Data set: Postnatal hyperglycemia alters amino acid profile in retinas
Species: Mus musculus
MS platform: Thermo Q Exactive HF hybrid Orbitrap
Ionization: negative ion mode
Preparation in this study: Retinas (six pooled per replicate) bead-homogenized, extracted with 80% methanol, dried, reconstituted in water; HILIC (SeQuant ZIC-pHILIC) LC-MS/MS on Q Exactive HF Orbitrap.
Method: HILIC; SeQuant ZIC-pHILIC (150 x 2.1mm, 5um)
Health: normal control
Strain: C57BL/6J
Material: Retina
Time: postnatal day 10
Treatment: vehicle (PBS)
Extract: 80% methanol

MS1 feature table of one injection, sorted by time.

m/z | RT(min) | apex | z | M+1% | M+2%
315.0056 | 13.30 | 2.9e4 | - | - | -
394.8461 | 13.30 | 2.4e4 | - | - | -
304.5789 | 13.30 | 2.0e4 | - | - | -
601.1391 | 13.30 | 1.8e4 | - | - | -
535.0375 | 13.32 | 1.0e5 | - | - | -
352.8900 | 13.32 | 7.3e4 | - | - | -
257.9839 | 13.32 | 7.2e4 | - | - | -
236.9021 | 13.32 | 5.9e4 | - | - | -
417.0203 | 13.32 | 5.2e4 | - | - | -
203.0665 | 13.32 | 4.6e4 | - | - | -
98.9655 | 13.32 | 2.9e4 | - | - | -
356.8614 | 13.32 | 2.2e4 | - | - | -
261.0072 | 13.32 | 1.7e4 | - | - | -
503.1619 | 13.35 | 5.0e4 | 1 | 23 | -
355.9611 | 13.35 | 3.0e4 | - | - | -
94.9966 | 13.35 | 2.1e4 | - | - | -
506.9922 | 13.35 | 1.8e4 | - | - | -
78.9455 | 13.35 | 1.8e4 | - | - | -
564.8107 | 13.35 | 1.7e4 | - | - | -
222.8635 | 13.39 | 1.7e4 | - | - | -
199.0062 | 13.39 | 1.7e4 | - | - | -
663.0251 | 13.41 | 5.4e4 | - | - | -
500.9722 | 13.41 | 5.1e4 | - | - | -
685.0071 | 13.41 | 5.0e4 | 1 | 20 | -
280.0130 | 13.41 | 2.9e4 | - | - | -
426.9137 | 13.41 | 2.9e4 | - | - | -
329.0212 | 13.41 | 2.8e4 | - | - | -
255.9124 | 13.41 | 2.4e4 | - | - | -
98.9546 | 13.41 | 2.3e4 | - | - | -
782.9847 | 13.41 | 2.0e4 | - | - | -
161.0081 | 13.41 | 1.9e4 | - | - | -
266.0878 | 13.43 | 1.1e5 | - | - | -
134.9999 | 13.43 | 8.6e4 | - | - | -
587.0303 | 13.43 | 5.4e4 | 1 | 23 | -
414.0189 | 13.43 | 5.4e4 | - | - | -
279.5662 | 13.43 | 5.0e4 | 2 | 31 | -
328.9369 | 13.43 | 4.0e4 | - | - | -
336.8873 | 13.43 | 4.0e4 | - | - | -
372.0516 | 13.43 | 3.8e4 | - | - | -
482.1022 | 13.43 | 3.3e4 | - | - | -
244.9790 | 13.43 | 2.8e4 | - | - | -
564.8016 | 13.43 | 2.5e4 | - | - | -
99.0075 | 13.43 | 2.3e4 | - | - | -
314.9798 | 13.43 | 2.3e4 | - | - | -
125.0232 | 13.43 | 2.2e4 | - | - | -
425.0379 | 13.43 | 1.9e4 | - | - | -
706.9889 | 13.43 | 1.9e4 | - | - | -
299.0146 | 13.46 | 1.4e5 | 1 | 8 | -
161.0445 | 13.46 | 1.2e5 | 1 | 7 | -
423.0222 | 13.46 | 1.1e5 | 1 | 18 | -
415.0365 | 13.46 | 1.1e5 | 1 | 16 | -
394.0673 | 13.46 | 1.1e5 | - | - | -
346.9475 | 13.46 | 6.5e4 | - | - | -
235.0130 | 13.46 | 4.8e4 | - | - | -
390.9547 | 13.46 | 4.5e4 | 1 | 30 | -
93.0177 | 13.46 | 4.2e4 | - | - | -
364.0649 | 13.46 | 3.8e4 | - | - | -
312.9771 | 13.46 | 3.3e4 | - | - | -
565.2888 | 13.46 | 2.8e4 | - | - | -
364.9581 | 13.46 | 2.5e4 | - | - | -
321.0632 | 13.46 | 2.3e4 | - | - | -
242.0335 | 13.46 | 1.9e4 | - | - | -
201.0372 | 13.48 | 9.1e4 | 1 | 9 | -
359.1194 | 13.48 | 5.6e4 | 1 | 18 | -
98.9656 | 13.48 | 3.0e4 | - | - | -
373.9838 | 13.48 | 2.5e4 | - | - | -
194.0215 | 13.48 | 2.2e4 | - | - | -
256.9097 | 13.48 | 1.9e4 | - | - | -
276.0067 | 13.51 | 6.9e4 | - | - | -
263.0381 | 13.51 | 6.6e4 | - | - | -
319.0368 | 13.51 | 4.7e4 | - | - | -
355.0101 | 13.51 | 4.2e4 | - | - | -
272.9236 | 13.51 | 4.2e4 | - | - | -
396.9917 | 13.51 | 4.1e4 | - | - | -
422.0261 | 13.51 | 3.8e4 | - | - | -
285.0186 | 13.51 | 2.2e4 | - | - | -
260.1249 | 13.51 | 1.9e4 | - | - | -
320.0748 | 13.51 | 1.9e4 | - | - | -
175.9455 | 13.51 | 1.7e4 | - | - | -
480.0218 | 13.53 | 6.9e4 | 1 | 17 | -
135.0010 | 13.53 | 6.4e4 | - | - | -
135.0577 | 13.53 | 5.9e4 | - | - | -
179.0994 | 13.53 | 3.1e4 | - | - | -
207.0688 | 13.53 | 2.6e4 | - | - | -
181.0133 | 13.53 | 2.4e4 | - | - | -
418.9736 | 13.53 | 2.0e4 | - | - | -
228.9959 | 13.53 | 1.9e4 | - | - | -
234.9131 | 13.53 | 1.8e4 | - | - | -
293.9688 | 13.55 | 7.3e4 | - | - | -
314.8798 | 13.55 | 4.4e4 | - | - | -
317.0987 | 13.55 | 4.2e4 | - | - | -
170.9959 | 13.55 | 3.2e4 | - | - | -
415.0758 | 13.55 | 2.8e4 | - | - | -
320.9966 | 13.55 | 2.2e4 | - | - | -
429.9433 | 13.55 | 1.8e4 | - | - | -
481.0502 | 13.57 | 7.6e4 | 1 | 17 | -
182.9959 | 13.57 | 5.7e4 | - | - | -
252.9239 | 13.57 | 4.9e4 | - | - | -
579.9873 | 13.57 | 2.2e4 | - | - | -
79.9562 | 13.57 | 2.0e4 | - | - | -
195.9415 | 13.57 | 1.7e4 | - | - | -
558.0047 | 13.57 | 1.7e4 | - | - | -
536.0691 | 13.60 | 3.5e4 | 1 | 24 | -
393.0075 | 13.60 | 2.4e4 | - | - | -
403.1468 | 13.60 | 2.2e4 | - | - | -
180.5207 | 13.62 | 1.1e5 | 2 | 13 | -
460.0277 | 13.62 | 1.1e5 | - | - | -
80.9640 | 13.62 | 7.4e4 | - | - | -
482.0097 | 13.62 | 3.5e4 | - | - | -
384.0325 | 13.65 | 3.9e4 | - | - | -
387.0923 | 13.67 | 2.8e4 | - | - | -
363.0476 | 13.67 | 2.0e4 | - | - | -
93.0177 | 13.71 | 3.4e4 | - | - | -
105.0181 | 13.71 | 2.3e4 | - | - | -
175.0350 | 13.74 | 3.4e4 | - | - | -
196.9279 | 13.74 | 2.2e4 | - | - | -
91.0050 | 13.74 | 1.8e4 | - | - | -
356.9992 | 13.76 | 6.2e4 | - | - | -
742.0694 | 13.76 | 4.7e4 | 1 | 26 | -
254.9908 | 13.76 | 3.5e4 | - | - | -
309.5062 | 13.76 | 2.7e4 | - | - | -
461.0270 | 13.84 | 1.3e5 | 1 | 14 | -
511.1054 | 13.84 | 7.8e4 | 1 | 22 | -
96.0079 | 13.84 | 4.7e4 | - | - | -
513.1209 | 13.84 | 3.0e4 | - | - | -
479.0376 | 13.84 | 2.2e4 | - | - | -
91.0388 | 13.84 | 1.8e4 | - | - | -
325.0650 | 13.86 | 1.4e5 | 1 | 13 | -
563.1131 | 13.86 | 8.2e4 | 1 | 25 | -
495.1105 | 13.86 | 6.2e4 | 1 | 19 | -
423.0421 | 13.86 | 6.1e4 | - | - | -
93.0177 | 13.86 | 4.1e4 | - | - | -
302.0102 | 13.86 | 3.9e4 | - | - | -
545.1030 | 13.86 | 3.7e4 | - | - | -
403.0079 | 13.86 | 3.2e4 | - | - | -
521.0190 | 13.86 | 3.0e4 | - | - | -
318.0938 | 13.86 | 2.8e4 | - | - | -
200.0556 | 13.86 | 2.7e4 | - | - | -
347.0470 | 13.86 | 2.2e4 | - | - | -
489.0764 | 13.88 | 1.4e5 | 1 | 18 | 3
137.0394 | 13.88 | 1.3e5 | - | - | -
373.0651 | 13.88 | 1.3e5 | 1 | 13 | -
130.0316 | 13.88 | 1.2e5 | - | - | -
128.0341 | 13.88 | 1.1e5 | - | - | -
154.9740 | 13.88 | 9.5e4 | - | - | -
443.0162 | 13.88 | 6.8e4 | 1 | 14 | 28
297.0701 | 13.88 | 6.2e4 | 1 | 14 | -
304.0807 | 13.88 | 4.6e4 | - | - | -
523.0576 | 13.88 | 3.8e4 | 1 | 19 | -
579.1791 | 13.88 | 2.0e4 | - | - | -
108.0366 | 13.88 | 1.9e4 | - | - | -
380.0150 | 13.88 | 1.9e4 | - | - | -
350.1025 | 13.88 | 1.8e4 | - | - | -
130.5333 | 13.88 | 1.8e4 | - | - | -
241.0113 | 13.91 | 1.4e5 | 1 | 5 | -
402.0106 | 13.91 | 7.6e4 | - | - | -
429.0874 | 13.91 | 6.5e4 | - | - | -
303.1775 | 13.91 | 5.5e4 | 1 | 14 | -
395.0469 | 13.91 | 3.5e4 | - | - | -
447.0624 | 13.91 | 2.5e4 | - | - | -
226.0351 | 13.91 | 2.2e4 | - | - | -
171.0662 | 13.95 | 1.7e4 | - | - | -
145.0508 | 13.97 | 6.2e4 | - | - | -
332.0208 | 13.97 | 5.8e4 | 1 | 11 | -
349.0539 | 13.97 | 2.0e4 | - | - | -
109.0395 | 13.99 | 8.7e4 | - | - | -
132.0555 | 13.99 | 5.9e4 | - | - | -
83.0239 | 13.99 | 5.8e4 | - | - | -
261.0725 | 13.99 | 5.5e4 | 1 | 18 | -
163.0615 | 13.99 | 4.1e4 | - | - | -
91.0289 | 13.99 | 3.5e4 | - | - | -
122.0348 | 13.99 | 3.4e4 | - | - | -
148.0505 | 13.99 | 3.3e4 | - | - | -
152.9852 | 13.99 | 3.2e4 | - | - | -
150.0662 | 13.99 | 2.4e4 | - | - | -
186.0777 | 13.99 | 2.3e4 | - | - | -
175.0617 | 13.99 | 2.0e4 | - | - | -
149.0458 | 13.99 | 1.8e4 | - | - | -
159.0666 | 13.99 | 1.8e4 | - | - | -
241.0590 | 14.04 | 1.3e5 | - | - | -
118.9974 | 14.04 | 1.0e5 | - | - | -
232.8930 | 14.04 | 1.9e4 | - | - | -
665.2155 | 14.06 | 3.0e4 | 1 | 31 | -
387.0447 | 14.08 | 5.8e4 | - | - | -
336.8871 | 14.08 | 3.8e4 | - | - | -
94.9628 | 14.08 | 2.5e4 | - | - | -
94.9964 | 14.08 | 2.1e4 | - | - | -
271.0569 | 14.11 | 6.1e4 | 1 | 12 | -
149.0081 | 14.11 | 5.4e4 | - | - | -
92.0242 | 14.11 | 4.8e4 | - | - | -
96.9858 | 14.11 | 3.5e4 | - | - | -
282.0287 | 14.11 | 2.4e4 | - | - | -
82.0399 | 14.11 | 1.9e4 | - | - | -
358.8693 | 14.11 | 1.7e4 | - | - | -
158.9430 | 14.13 | 1.2e5 | - | - | -
247.0567 | 14.13 | 8.6e4 | 1 | 8 | -
238.9099 | 14.13 | 5.0e4 | - | - | -
196.9280 | 14.13 | 3.2e4 | - | - | -
294.0287 | 14.13 | 2.8e4 | - | - | -
254.8750 | 14.13 | 2.5e4 | - | - | -
276.8949 | 14.13 | 1.7e4 | - | - | -
252.9239 | 14.15 | 6.4e4 | - | - | -
304.0786 | 14.15 | 4.3e4 | 1 | 15 | -
356.3870 | 14.15 | 3.5e4 | 3 | 54 | -
260.8920 | 14.15 | 3.1e4 | - | - | -
162.9591 | 14.15 | 2.7e4 | - | - | -
184.9671 | 14.15 | 2.2e4 | - | - | -
234.9132 | 14.15 | 2.1e4 | - | - | -
220.8992 | 14.15 | 2.0e4 | - | - | -
194.9050 | 14.15 | 2.0e4 | - | - | -
288.0835 | 14.17 | 4.2e4 | - | - | -
258.8910 | 14.17 | 2.1e4 | - | - | -
166.9564 | 14.17 | 2.0e4 | - | - | -
190.0349 | 14.20 | 1.2e5 | 1 | 6 | -
80.9640 | 14.20 | 6.6e4 | - | - | -
156.9421 | 14.20 | 5.1e4 | - | - | -
224.9153 | 14.20 | 4.3e4 | - | - | -
192.9188 | 14.20 | 4.1e4 | - | - | -
131.0352 | 14.20 | 3.7e4 | - | - | -
316.0341 | 14.20 | 3.3e4 | - | - | -
136.0505 | 14.20 | 2.7e4 | - | - | -
121.0508 | 14.20 | 2.2e4 | - | - | -
110.0348 | 14.20 | 2.1e4 | - | - | -
108.0191 | 14.20 | 2.0e4 | - | - | -
134.0348 | 14.20 | 1.8e4 | - | - | -
157.0508 | 14.20 | 1.7e4 | - | - | -
96.9509 | 14.22 | 3.1e4 | - | - | -
188.9385 | 14.22 | 2.1e4 | - | - | -
338.0662 | 14.22 | 1.9e4 | - | - | -
98.9656 | 14.25 | 2.5e4 | - | - | -
122.9664 | 14.25 | 2.4e4 | - | - | -
336.9997 | 14.25 | 2.1e4 | - | - | -
281.0041 | 14.25 | 1.7e4 | - | - | -
168.9802 | 14.27 | 1.4e5 | - | - | -
172.9570 | 14.27 | 9.2e4 | - | - | -
270.9251 | 14.27 | 2.5e4 | - | - | -
195.0072 | 14.30 | 1.7e4 | - | - | -
175.9976 | 14.32 | 4.7e4 | - | - | -
116.9274 | 14.32 | 3.7e4 | - | - | -
187.0239 | 14.32 | 2.3e4 | - | - | -
91.0289 | 14.32 | 2.3e4 | - | - | -
254.0150 | 14.32 | 1.8e4 | - | - | -
132.0291 | 14.34 | 3.6e4 | - | - | -
298.0459 | 14.34 | 2.5e4 | - | - | -
318.0940 | 14.34 | 2.4e4 | - | - | -
238.9004 | 14.34 | 1.8e4 | - | - | -
192.0222 | 14.37 | 2.8e4 | - | - | -
96.9513 | 14.37 | 2.5e4 | - | - | -
175.0239 | 14.39 | 5.1e4 | - | - | -
96.9858 | 14.39 | 2.5e4 | - | - | -
165.0394 | 14.41 | 1.2e5 | - | - | -
298.0231 | 14.44 | 2.1e4 | - | - | -
244.9519 | 14.46 | 3.7e4 | - | - | -
260.1249 | 14.49 | 2.8e4 | - | - | -
293.5336 | 14.49 | 2.5e4 | 2 | 39 | -
709.1229 | 14.49 | 2.2e4 | - | - | -
246.0614 | 14.52 | 1.3e5 | 1 | 10 | 13
588.0755 | 14.52 | 8.4e4 | 1 | 19 | -
254.9812 | 14.52 | 6.7e4 | 1 | 8 | -
296.0078 | 14.52 | 3.6e4 | - | - | -
673.0591 | 14.52 | 2.8e4 | 1 | 22 | 56
203.0425 | 14.52 | 2.6e4 | - | - | -
229.0460 | 14.52 | 2.5e4 | - | - | -
306.0663 | 14.54 | 1.1e5 | 2 | 27 | -
633.1272 | 14.54 | 1.1e5 | 1 | 22 | 7
714.2453 | 14.54 | 6.0e4 | 1 | 34 | -
91.0387 | 14.54 | 1.9e4 | - | - | -
270.9387 | 14.56 | 2.1e4 | - | - | -
304.0783 | 14.56 | 1.9e4 | - | - | -
210.9716 | 14.58 | 6.1e4 | - | - | -
281.0147 | 14.58 | 3.1e4 | - | - | -
262.9529 | 14.61 | 3.4e4 | - | - | -
96.9760 | 14.63 | 9.5e4 | - | - | -
288.9493 | 14.63 | 5.5e4 | - | - | -
93.0177 | 14.63 | 3.6e4 | - | - | -
186.9640 | 14.63 | 3.4e4 | - | - | -
314.0185 | 14.63 | 2.9e4 | - | - | -
482.9612 | 14.63 | 2.6e4 | - | - | -
96.9414 | 14.63 | 2.3e4 | - | - | -
89.0019 | 14.63 | 1.8e4 | - | - | -
80.9640 | 14.65 | 7.2e4 | - | - | -
709.1118 | 14.65 | 5.1e4 | 1 | 28 | 12
275.0171 | 14.65 | 3.9e4 | - | - | -
103.0025 | 14.65 | 3.8e4 | - | - | -
313.0037 | 14.65 | 3.6e4 | - | - | -
273.0014 | 14.65 | 2.6e4 | - | - | -
274.1406 | 14.65 | 2.0e4 | - | - | -
105.0181 | 14.65 | 1.8e4 | - | - | -
404.0436 | 14.65 | 1.7e4 | - | - | -
223.0089 | 14.65 | 1.7e4 | - | - | -
270.9250 | 14.67 | 1.2e5 | - | - | -
348.9023 | 14.67 | 1.7e4 | - | - | -
288.9869 | 14.69 | 8.0e4 | - | - | -
264.9422 | 14.69 | 5.4e4 | - | - | -
272.9141 | 14.69 | 5.1e4 | - | - | -
254.9033 | 14.69 | 4.5e4 | - | - | -
252.9143 | 14.69 | 4.4e4 | - | - | -
298.0270 | 14.69 | 4.2e4 | - | - | -
282.9527 | 14.69 | 3.8e4 | - | - | -
306.9974 | 14.69 | 3.4e4 | - | - | -
230.9632 | 14.69 | 3.0e4 | - | - | -
370.9691 | 14.69 | 2.5e4 | - | - | -
238.9003 | 14.69 | 2.4e4 | - | - | -
320.9766 | 14.71 | 6.2e4 | - | - | -
554.1232 | 14.71 | 2.0e4 | 1 | 30 | -
286.9711 | 14.73 | 2.4e4 | - | - | -
194.9768 | 14.76 | 1.1e5 | - | - | -
194.8779 | 14.78 | 1.5e5 | - | - | -
118.9171 | 14.78 | 4.9e4 | - | - | -
92.0242 | 14.78 | 3.0e4 | - | - | -
145.0509 | 14.78 | 2.8e4 | - | - | -
198.9265 | 14.78 | 2.6e4 | - | - | -
136.9514 | 14.78 | 2.4e4 | - | - | -
135.0300 | 14.78 | 2.2e4 | - | - | -
98.9653 | 14.78 | 2.1e4 | - | - | -
178.9116 | 14.78 | 1.9e4 | - | - | -
539.9846 | 14.80 | 4.5e4 | - | - | -
433.9833 | 14.80 | 3.1e4 | - | - | -
167.5033 | 14.80 | 2.8e4 | - | - | -
316.8722 | 14.80 | 2.5e4 | - | - | -
272.9045 | 14.80 | 1.8e4 | - | - | -
218.9045 | 14.82 | 7.9e4 | - | - | -
79.9561 | 14.82 | 5.4e4 | - | - | -
412.8438 | 14.82 | 4.1e4 | - | - | -
259.8391 | 14.82 | 3.2e4 | - | - | -
236.9374 | 14.82 | 2.6e4 | - | - | -
236.8830 | 14.82 | 1.9e4 | - | - | -
91.0387 | 14.82 | 1.7e4 | - | - | -
292.8947 | 14.84 | 6.1e4 | - | - | -
98.9367 | 14.84 | 1.7e4 | - | - | -
194.8768 | 14.86 | 1.4e5 | - | - | -
254.8939 | 14.86 | 9.6e4 | - | - | -
330.8416 | 14.86 | 6.8e4 | - | - | -
450.7910 | 14.86 | 3.2e4 | - | - | -
222.8566 | 14.86 | 2.1e4 | - | - | -
120.9366 | 14.86 | 1.8e4 | - | - | -
434.8258 | 14.88 | 5.3e4 | - | - | -
79.9561 | 14.88 | 4.7e4 | - | - | -
93.0177 | 14.88 | 3.8e4 | - | - | -
114.0549 | 14.88 | 3.0e4 | - | - | -
198.9180 | 14.88 | 2.7e4 | - | - | -
290.9674 | 14.88 | 2.0e4 | - | - | -
270.9763 | 14.88 | 1.8e4 | - | - | -
336.8586 | 14.91 | 1.7e5 | - | - | -
152.9165 | 14.91 | 8.6e4 | - | - | -
456.8080 | 14.91 | 4.5e4 | - | - | -
232.8738 | 14.91 | 3.9e4 | - | - | -
180.9416 | 14.91 | 3.6e4 | - | - | -
352.8236 | 14.91 | 1.9e4 | - | - | -
338.8542 | 14.91 | 1.9e4 | - | - | -
92.0242 | 14.93 | 3.5e4 | - | - | -
175.9360 | 14.93 | 1.9e4 | - | - | -
91.0051 | 14.93 | 1.9e4 | - | - | -
450.8004 | 14.93 | 1.8e4 | - | - | -
238.8908 | 14.95 | 5.3e4 | - | - | -
196.8843 | 14.95 | 3.0e4 | - | - | -
252.9143 | 14.95 | 2.8e4 | - | - | -
254.8560 | 14.95 | 2.5e4 | - | - | -
434.8355 | 14.95 | 2.1e4 | - | - | -
270.9250 | 14.97 | 5.9e4 | - | - | -
336.8679 | 14.97 | 4.2e4 | - | - | -
232.8830 | 14.97 | 2.8e4 | - | - | -
314.8858 | 14.97 | 2.2e4 | - | - | -
282.9527 | 14.97 | 1.8e4 | - | - | -
338.9884 | 14.99 | 1.2e5 | 1 | 7 | 3
216.9182 | 14.99 | 1.1e5 | - | - | -
158.9335 | 14.99 | 8.3e4 | - | - | -
293.9969 | 14.99 | 6.9e4 | - | - | -
360.0240 | 14.99 | 3.5e4 | - | - | -
192.9090 | 14.99 | 2.4e4 | - | - | -
260.8730 | 14.99 | 2.0e4 | - | - | -
372.9705 | 15.02 | 1.1e5 | 1 | 9 | -
214.9683 | 15.02 | 9.3e4 | - | - | -
238.9003 | 15.02 | 4.3e4 | - | - | -
209.0295 | 15.02 | 3.5e4 | - | - | -
254.9908 | 15.02 | 2.9e4 | - | - | -
371.9741 | 15.02 | 2.5e4 | - | - | -
168.9898 | 15.02 | 2.1e4 | - | - | -
314.8955 | 15.02 | 1.8e4 | - | - | -
262.0565 | 15.04 | 3.7e4 | - | - | -
224.9058 | 15.04 | 2.2e4 | - | - | -
254.8653 | 15.04 | 2.0e4 | - | - | -
336.8776 | 15.04 | 1.7e4 | - | - | -
87.0076 | 15.06 | 8.2e4 | - | - | -
310.9690 | 15.06 | 4.1e4 | - | - | -
260.8826 | 15.06 | 1.9e4 | - | - | -
481.9771 | 15.06 | 1.7e4 | - | - | -
96.9853 | 15.11 | 1.7e4 | - | - | -
310.9783 | 15.13 | 3.9e4 | - | - | -
246.9768 | 15.13 | 2.8e4 | - | - | -
268.9589 | 15.13 | 1.7e4 | - | - | -
213.0009 | 15.15 | 9.8e4 | - | - | -
604.0704 | 15.15 | 6.6e4 | 1 | 17 | -
191.1629 | 15.18 | 2.0e4 | - | - | -
190.8759 | 15.18 | 1.7e4 | 3 | 38 | -
205.0345 | 15.20 | 5.0e4 | - | - | -
332.9603 | 15.22 | 2.3e4 | - | - | -
194.9455 | 15.24 | 5.2e4 | - | - | -
234.9831 | 15.24 | 4.2e4 | - | - | -
94.9629 | 15.24 | 2.6e4 | - | - | -
